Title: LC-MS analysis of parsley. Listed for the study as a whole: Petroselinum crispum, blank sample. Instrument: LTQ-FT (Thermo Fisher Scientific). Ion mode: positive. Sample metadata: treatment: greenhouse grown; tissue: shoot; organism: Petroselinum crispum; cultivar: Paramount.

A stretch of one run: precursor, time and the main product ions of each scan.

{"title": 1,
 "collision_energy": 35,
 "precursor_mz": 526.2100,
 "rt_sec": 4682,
 "data": {"160.2041": 134, "171.9921": 88, "175.0323": 100, "181.1518": 90, "215.0488": 104, "219.9289": 177, "239.0405": 209, "284.3443": 88, "293.2155": 82, "299.1784": 68, "305.3397": 66, "320.0615": 85, "344.8447": 58, "353.1648": 117, "354.1912": 125, "356.1374": 64, "362.0318": 68, "383.2199": 146, "389.4507": 245, "393.2694": 147, "409.1733": 66, "420.6841": 98, "436.3853": 79, "446.0635": 76, "452.3740": 118, "458.7380": 196, "462.7960": 60, "466.4371": 172, "467.2405": 167, "472.2310": 62, "480.1646": 423, "482.5256": 64, "489.1849": 209, "507.2963": 346, "508.5881": 1000, "516.8777": 705}}

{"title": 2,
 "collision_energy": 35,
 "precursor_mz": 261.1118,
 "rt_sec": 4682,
 "data": {"193.1374": 65, "204.9662": 1000}}

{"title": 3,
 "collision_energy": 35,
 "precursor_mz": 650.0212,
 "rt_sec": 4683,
 "data": {"201.2243": 105, "235.0286": 97, "253.1756": 81, "267.7853": 113, "271.0251": 555, "272.2761": 139, "319.2262": 115, "323.3418": 85, "340.9929": 173, "345.1907": 131, "346.2025": 97, "351.2399": 96, "353.0900": 180, "385.2866": 156, "387.3467": 274, "388.6582": 99, "399.1735": 192, "460.8038": 128, "476.1741": 235, "481.3008": 219, "535.8663": 85, "547.3807": 210, "549.5149": 261, "557.2040": 81, "563.2570": 330, "567.7046": 88, "575.2394": 223, "589.4708": 161, "590.3865": 109, "591.2921": 319, "592.5377": 153, "593.3235": 116, "598.1724": 133, "613.6899": 359, "631.5482": 1000, "632.4857": 217}}

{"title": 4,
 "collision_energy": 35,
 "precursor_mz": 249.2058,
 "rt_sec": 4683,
 "data": {"114.9646": 106, "117.1043": 36, "173.0326": 321, "175.1292": 34, "203.1749": 30, "207.1390": 72, "220.8940": 32, "228.2704": 1000, "230.9581": 126, "231.9793": 36, "236.7681": 314}}

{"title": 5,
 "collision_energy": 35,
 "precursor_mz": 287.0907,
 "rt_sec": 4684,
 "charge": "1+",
 "data": {"202.1229": 37, "203.0184": 1000}}

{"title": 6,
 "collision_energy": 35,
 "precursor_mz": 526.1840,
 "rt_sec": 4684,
 "data": {"189.1449": 311, "215.2622": 268, "242.9856": 188, "247.1635": 255, "250.9913": 266, "258.7968": 271, "264.2618": 325, "279.1136": 228, "280.0951": 216, "311.1837": 222, "318.0221": 383, "319.1830": 256, "321.3687": 228, "326.8299": 179, "330.9079": 432, "336.8333": 407, "340.9266": 184, "353.2031": 1000, "359.2245": 564, "364.0451": 556, "378.2784": 311, "387.2256": 207, "392.0046": 194, "396.6830": 264, "409.7154": 917, "412.3810": 251, "435.1890": 253, "438.9414": 531, "464.2376": 294, "466.2325": 337, "490.1002": 469, "491.8734": 198, "507.3770": 687, "508.2430": 590, "509.1861": 339, "516.4785": 297}}

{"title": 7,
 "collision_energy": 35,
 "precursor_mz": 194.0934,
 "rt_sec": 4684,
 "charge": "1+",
 "data": {"102.9543": 34, "117.0098": 96, "130.9565": 91, "131.9757": 88, "132.9804": 176, "133.9728": 441, "135.0702": 154, "138.0351": 62, "145.0148": 148, "146.9506": 79, "147.9522": 323, "161.1028": 43, "162.0145": 332, "163.0574": 417, "164.0498": 900, "164.9857": 154, "165.9969": 612, "175.9426": 32, "178.0156": 64, "179.0305": 127, "180.0319": 1000}}

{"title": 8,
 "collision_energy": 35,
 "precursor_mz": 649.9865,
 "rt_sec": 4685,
 "data": {"239.1298": 60, "257.3053": 60, "271.0858": 1000, "283.2097": 142, "323.1682": 64, "339.2848": 83, "355.2434": 83, "366.3203": 64, "397.0781": 58, "400.2691": 59, "401.6996": 64, "405.2028": 65, "420.0327": 64, "455.1729": 89, "458.9596": 62, "472.4439": 64, "473.5035": 76, "475.1246": 105, "491.5554": 159, "501.5234": 90, "503.4860": 83, "506.8857": 94, "516.3275": 62, "553.9905": 93, "560.2485": 106, "587.4472": 70, "589.4833": 89, "590.2822": 118, "591.1530": 106, "593.3361": 85, "600.7224": 81, "603.6441": 81, "613.6935": 104, "620.3505": 60, "631.4172": 833, "632.3920": 265}}

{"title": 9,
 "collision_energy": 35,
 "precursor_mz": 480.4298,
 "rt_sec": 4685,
 "data": {"299.0629": 37, "326.1857": 54, "337.3870": 244, "338.2704": 191, "339.3730": 1000, "351.2859": 31, "423.1433": 61, "462.4438": 183}}

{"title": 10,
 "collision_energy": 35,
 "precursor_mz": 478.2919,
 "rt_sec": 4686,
 "data": {"337.3827": 1000, "460.1947": 45}}

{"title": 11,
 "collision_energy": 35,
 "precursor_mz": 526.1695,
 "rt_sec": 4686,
 "data": {"170.9870": 100, "181.1573": 167, "186.9092": 106, "235.0182": 130, "237.1222": 187, "266.8690": 136, "270.8839": 111, "293.0783": 99, "294.1594": 151, "315.1285": 114, "318.0915": 229, "321.9893": 160, "331.1436": 99, "359.3411": 449, "365.2109": 218, "380.2094": 166, "390.3828": 111, "392.2217": 386, "395.9412": 124, "425.0820": 222, "436.7155": 194, "440.4460": 93, "445.2130": 355, "448.2850": 255, "452.1115": 336, "463.8673": 93, "466.2829": 252, "467.2642": 244, "480.2844": 111, "489.9883": 670, "494.3989": 436, "496.8972": 364, "507.3064": 717, "508.3113": 1000, "509.0853": 205, "517.4993": 87}}

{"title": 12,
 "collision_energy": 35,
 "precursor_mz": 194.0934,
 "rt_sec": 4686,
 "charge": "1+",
 "data": {"103.0063": 32, "116.1117": 40, "117.0131": 102, "120.0443": 35, "131.0048": 88, "132.0019": 74, "133.0361": 167, "133.9659": 416, "135.0136": 168, "138.0730": 39, "145.0748": 144, "147.0455": 85, "148.0209": 333, "152.0123": 32, "161.0429": 39, "161.9751": 329, "163.0889": 527, "164.0465": 998, "165.0218": 164, "166.0674": 675, "178.1641": 75, "178.9904": 103, "180.0146": 1000}}

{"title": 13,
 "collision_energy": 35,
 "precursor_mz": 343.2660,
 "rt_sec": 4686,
 "data": {"307.1832": 43, "325.2356": 1000}}

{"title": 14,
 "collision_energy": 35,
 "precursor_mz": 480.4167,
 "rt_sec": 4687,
 "data": {"337.3535": 226, "339.3228": 1000, "462.3573": 111, "463.3487": 56}}

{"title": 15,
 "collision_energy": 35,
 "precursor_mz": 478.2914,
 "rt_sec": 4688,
 "data": {"337.2729": 1000, "460.2167": 41}}

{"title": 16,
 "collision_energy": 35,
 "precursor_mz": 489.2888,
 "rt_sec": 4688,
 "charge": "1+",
 "data": {"147.0699": 106, "215.0867": 107, "221.0483": 45, "233.2364": 134, "235.1259": 42, "251.2391": 108, "269.2408": 30, "271.2820": 34, "289.2946": 175, "307.3155": 179, "325.2023": 1000, "471.1900": 326}}

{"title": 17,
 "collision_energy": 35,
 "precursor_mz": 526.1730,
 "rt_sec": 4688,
 "data": {"219.0080": 208, "239.2037": 175, "251.2347": 226, "256.1899": 176, "263.3158": 346, "265.2746": 121, "282.2034": 125, "293.1568": 110, "317.8223": 229, "325.9590": 299, "327.3832": 260, "354.3876": 111, "362.7030": 307, "368.3765": 184, "371.9478": 125, "382.1824": 290, "390.0160": 369, "393.3496": 128, "408.8546": 221, "411.3043": 133, "430.0214": 253, "431.9896": 110, "437.2889": 182, "438.1489": 177, "444.3206": 194, "454.2819": 214, "460.5429": 125, "463.0913": 319, "465.4821": 621, "466.3083": 606, "488.7475": 179, "494.1538": 218, "495.2761": 141, "507.0911": 657, "508.0945": 1000, "516.8715": 121}}

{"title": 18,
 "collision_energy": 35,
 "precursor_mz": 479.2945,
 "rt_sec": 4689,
 "data": {"337.2657": 123, "338.2829": 1000, "461.1600": 58}}

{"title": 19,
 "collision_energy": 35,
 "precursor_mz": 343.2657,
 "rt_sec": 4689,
 "data": {"325.2382": 1000}}

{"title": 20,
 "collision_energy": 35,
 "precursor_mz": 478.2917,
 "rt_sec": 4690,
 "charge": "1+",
 "data": {"338.3630": 1000, "461.2742": 49}}

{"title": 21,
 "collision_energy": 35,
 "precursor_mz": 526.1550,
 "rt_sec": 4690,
 "data": {"164.8505": 229, "197.0761": 97, "221.0875": 100, "237.0569": 113, "239.1838": 166, "249.0929": 105, "251.0200": 256, "261.0917": 382, "277.9028": 109, "294.1023": 233, "327.3303": 283, "343.0909": 167, "350.2086": 219, "364.0177": 99, "366.7094": 139, "368.3497": 207, "371.0675": 128, "374.2831": 174, "389.1890": 99, "390.1699": 143, "410.2858": 116, "412.0787": 271, "423.3018": 102, "427.1400": 110, "455.4453": 98, "466.5540": 1000, "467.8480": 628, "479.2893": 288, "480.5512": 213, "489.5916": 170, "490.4598": 215, "493.4507": 102, "494.3098": 201, "507.4447": 727, "508.3929": 518, "509.3562": 173}}

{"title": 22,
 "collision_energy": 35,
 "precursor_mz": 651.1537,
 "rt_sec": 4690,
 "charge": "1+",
 "data": {"271.0782": 918, "272.0464": 1000, "403.1583": 32, "433.1859": 32, "434.1284": 86, "476.1718": 59, "519.3886": 522, "520.2108": 832, "566.2042": 105, "633.4100": 46, "634.4327": 43}}

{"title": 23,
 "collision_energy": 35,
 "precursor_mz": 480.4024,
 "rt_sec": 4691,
 "data": {"337.2325": 244, "338.3396": 213, "339.2932": 1000, "462.2611": 93}}

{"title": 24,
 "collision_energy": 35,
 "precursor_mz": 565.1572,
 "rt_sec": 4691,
 "data": {"271.1129": 1000, "403.1485": 41, "433.0608": 423}}

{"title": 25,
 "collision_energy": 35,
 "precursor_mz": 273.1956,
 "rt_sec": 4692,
 "data": {"143.9592": 1000, "160.9392": 630, "256.1291": 347}}

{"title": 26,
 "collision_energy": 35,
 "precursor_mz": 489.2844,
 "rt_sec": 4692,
 "data": {"146.9807": 76, "215.2001": 146, "221.0700": 86, "233.1452": 175, "251.1496": 160, "289.2039": 160, "307.1877": 198, "325.2094": 1000, "443.4380": 34, "471.2794": 305}}

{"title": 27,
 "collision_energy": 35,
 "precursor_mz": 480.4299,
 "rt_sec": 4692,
 "data": {"337.2935": 286, "338.3346": 212, "339.2906": 1000, "462.3269": 99}}

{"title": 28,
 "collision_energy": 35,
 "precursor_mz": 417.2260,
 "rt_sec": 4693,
 "data": {"231.9286": 37, "232.9754": 132, "239.2326": 39, "255.1015": 102, "263.2019": 106, "264.0799": 182, "269.2410": 47, "273.3299": 50, "279.3165": 117, "281.0439": 125, "285.3065": 117, "293.1761": 41, "294.7536": 50, "297.3153": 731, "299.1649": 103, "302.9758": 72, "307.2922": 153, "311.2780": 76, "313.1277": 188, "316.9314": 59, "319.2175": 119, "321.0352": 42, "325.2578": 172, "326.1339": 88, "334.7441": 207, "337.2411": 81, "343.3099": 121, "349.2294": 59, "360.9037": 244, "373.3758": 35, "382.3611": 44, "390.1327": 106, "399.2234": 1000, "400.0807": 94, "404.7462": 45, "408.9823": 72}}

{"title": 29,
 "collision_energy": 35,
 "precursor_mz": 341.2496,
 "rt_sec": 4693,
 "data": {"121.0136": 33, "135.0828": 40, "247.3044": 58, "323.2102": 1000}}

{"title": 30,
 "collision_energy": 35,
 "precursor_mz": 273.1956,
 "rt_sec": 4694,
 "data": {"143.9605": 1000, "160.9628": 662, "256.0907": 360}}

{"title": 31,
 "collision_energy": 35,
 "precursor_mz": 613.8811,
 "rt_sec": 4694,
 "data": {"193.1677": 135, "221.2816": 141, "235.1968": 91, "237.2541": 99, "253.1151": 349, "282.2673": 142, "293.9925": 107, "333.2531": 111, "337.2438": 146, "339.1837": 124, "351.1078": 91, "367.2990": 129, "386.2809": 117, "395.8101": 198, "407.3464": 193, "417.2852": 107, "425.6762": 104, "449.8469": 98, "451.0584": 170, "457.2110": 198, "465.1305": 86, "479.0972": 177, "481.4620": 189, "517.1937": 122, "518.4769": 146, "523.2282": 118, "539.3595": 160, "541.1404": 134, "553.4327": 347, "555.3719": 222, "567.1972": 223, "570.4214": 145, "584.8445": 132, "595.1239": 1000, "595.9058": 107, "596.6008": 197}}

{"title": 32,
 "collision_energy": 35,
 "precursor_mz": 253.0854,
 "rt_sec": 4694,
 "data": {"103.0975": 41, "129.0486": 105, "151.0509": 1000, "152.1303": 49, "167.0071": 41, "179.1282": 67, "197.0666": 73, "209.9856": 38, "216.9798": 31, "225.0644": 119, "235.1757": 127, "238.0207": 156, "244.8060": 33}}

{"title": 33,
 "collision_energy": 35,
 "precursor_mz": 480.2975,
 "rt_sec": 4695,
 "data": {"337.3200": 323, "339.2747": 1000, "462.3044": 70}}

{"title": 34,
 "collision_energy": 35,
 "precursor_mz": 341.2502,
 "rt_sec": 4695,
 "data": {"120.9654": 41, "135.0266": 39, "149.1159": 34, "247.2266": 53, "305.2953": 41, "323.1886": 1000}}

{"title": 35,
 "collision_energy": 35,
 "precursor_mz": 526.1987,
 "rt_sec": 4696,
 "data": {"232.2879": 100, "265.1791": 119, "296.2467": 142, "306.2455": 238, "318.2343": 192, "319.3793": 110, "322.2915": 179, "329.2615": 123, "337.7776": 100, "338.9257": 406, "353.0829": 257, "364.3110": 256, "369.0787": 184, "378.0494": 133, "380.2596": 235, "381.3123": 123, "397.0820": 338, "421.8015": 431, "428.2753": 104, "435.7668": 173, "438.3339": 100, "446.2132": 202, "454.4985": 108, "455.4270": 108, "458.3438": 165, "465.9488": 669, "467.1522": 233, "468.2856": 304, "469.2286": 98, "478.3423": 108, "490.2864": 100, "491.3177": 111, "504.2233": 233, "507.8107": 975, "508.5692": 1000, "509.4348": 353}}

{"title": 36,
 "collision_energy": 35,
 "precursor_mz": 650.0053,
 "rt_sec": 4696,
 "data": {"269.1537": 64, "270.9551": 794, "272.1558": 113, "323.1809": 60, "327.1809": 65, "345.1842": 158, "365.0472": 85, "393.0515": 62, "419.1614": 100, "425.2994": 58, "435.3858": 151, "438.2133": 89, "442.2392": 100, "457.2191": 85, "463.3679": 88, "467.8107": 65, "475.1840": 220, "478.4913": 73, "487.2961": 277, "501.2789": 73, "508.2079": 97, "516.1938": 58, "529.5543": 63, "547.1052": 108, "555.4893": 65, "562.3891": 105, "575.5030": 136, "586.2187": 81, "587.6052": 62, "589.6038": 96, "592.2734": 79, "595.5227": 123, "604.1402": 89, "613.4469": 202, "631.3020": 1000, "632.3962": 159}}

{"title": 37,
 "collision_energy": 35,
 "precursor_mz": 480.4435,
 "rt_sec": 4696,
 "data": {"337.3294": 243, "338.2764": 207, "339.2837": 1000, "462.1833": 70}}

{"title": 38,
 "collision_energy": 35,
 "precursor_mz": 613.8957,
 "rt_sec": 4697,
 "data": {"197.0011": 127, "221.0895": 302, "257.1601": 124, "297.2602": 109, "302.3494": 133, "323.2306": 188, "335.4100": 133, "337.9763": 131, "341.1655": 330, "365.3067": 135, "366.0461": 119, "367.3121": 272, "370.9567": 124, "379.3747": 156, "381.3469": 295, "383.2054": 159, "388.0632": 110, "409.2053": 112, "421.4042": 323, "427.4854": 156, "470.7664": 221, "477.4127": 115, "493.5662": 116, "503.2770": 266, "525.4586": 285, "526.3511": 355, "535.6052": 130, "539.2853": 216, "553.2267": 960, "559.4180": 402, "569.7331": 186, "577.2884": 289, "581.4509": 138, "582.6641": 136, "595.4067": 1000, "596.3643": 954}}

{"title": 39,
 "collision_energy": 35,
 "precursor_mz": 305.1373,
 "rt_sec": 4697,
 "data": {"175.0346": 37, "199.0504": 95, "202.9808": 172, "213.0092": 31, "227.1400": 112, "237.1641": 170, "241.0735": 46, "255.0424": 66, "259.1094": 46, "269.1165": 228, "273.1197": 1000, "287.0723": 71, "288.1697": 32}}

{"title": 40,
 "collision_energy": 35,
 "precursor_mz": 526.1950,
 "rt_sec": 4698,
 "data": {"207.7704": 246, "209.1527": 174, "211.0692": 406, "224.0322": 213, "237.1259": 273, "266.2383": 267, "279.0633": 327, "327.1096": 205, "336.3558": 344, "344.0698": 137, "349.7126": 385, "351.3258": 137, "353.1707": 237, "365.3259": 173, "365.9288": 269, "382.2571": 237, "384.1144": 246, "385.1866": 142, "397.3130": 416, "408.4280": 214, "410.3895": 140, "423.2428": 128, "434.9026": 401, "442.3179": 155, "451.4992": 191, "467.0383": 645, "467.6677": 357, "468.5061": 155, "470.7502": 336, "480.1970": 464, "481.9910": 1000, "488.2084": 318, "493.8438": 440, "507.0320": 164, "508.2750": 182, "509.3336": 588}}
